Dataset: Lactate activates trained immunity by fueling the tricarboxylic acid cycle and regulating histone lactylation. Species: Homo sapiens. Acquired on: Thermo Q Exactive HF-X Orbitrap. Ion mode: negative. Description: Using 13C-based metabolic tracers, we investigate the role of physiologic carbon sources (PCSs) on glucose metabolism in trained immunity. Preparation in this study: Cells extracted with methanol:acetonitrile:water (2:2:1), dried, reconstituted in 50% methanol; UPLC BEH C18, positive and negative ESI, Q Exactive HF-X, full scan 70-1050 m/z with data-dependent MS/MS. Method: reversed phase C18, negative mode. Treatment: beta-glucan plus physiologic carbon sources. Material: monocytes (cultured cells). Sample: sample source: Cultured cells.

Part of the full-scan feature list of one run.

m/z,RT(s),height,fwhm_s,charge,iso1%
567.443,629,3.7e4,3,-,-
811.500,629,3.3e4,19,-,-
377.259,629,3.0e4,4,-,-
850.493,629,3.0e4,12,-,-
808.481,629,2.9e4,12,-,-
114.056,629,2.1e4,155,-,-
209.067,629,1.5e4,100,-,-
159.103,629,1.4e4,8,-,-
606.342,629,7.7e4,5,-,-
638.370,629,6.8e4,5,1,43
824.475,629,2.0e4,11,-,-
509.288,629,1.8e4,7,-,-
814.491,629,1.4e4,6,-,-
592.363,631,1.2e5,5,1,34
377.288,631,3.4e4,15,-,-
151.026,631,1.7e4,10,-,-
436.284,631,1.6e4,7,-,-
75.810,631,9.3e3,19,-,-
151.052,631,9.3e3,8,-,-
866.487,631,9.0e3,9,-,-
71.014,631,8.9e3,18,-,-
76.818,632,1.3e5,6,-,-
353.270,632,9.5e4,6,-,-
639.541,632,6.1e4,4,-,-
76.818,632,5.3e4,4,-,-
367.245,632,4.9e4,7,-,-
606.379,632,4.9e4,6,1,41
749.516,632,4.8e4,8,1,66
84.726,632,4.7e4,8,-,-
588.197,632,4.4e4,6,-,-
680.418,632,4.4e4,7,-,-
377.259,632,4.1e4,13,-,-
375.252,632,3.8e4,6,-,-
77.068,632,3.1e4,4,-,-
406.272,632,1.7e4,17,-,-
376.928,632,1.7e4,6,-,-
692.418,632,1.4e4,8,-,-
190.630,632,1.4e4,8,-,-
84.837,632,1.4e4,8,-,-
115.040,632,1.2e4,20,-,-
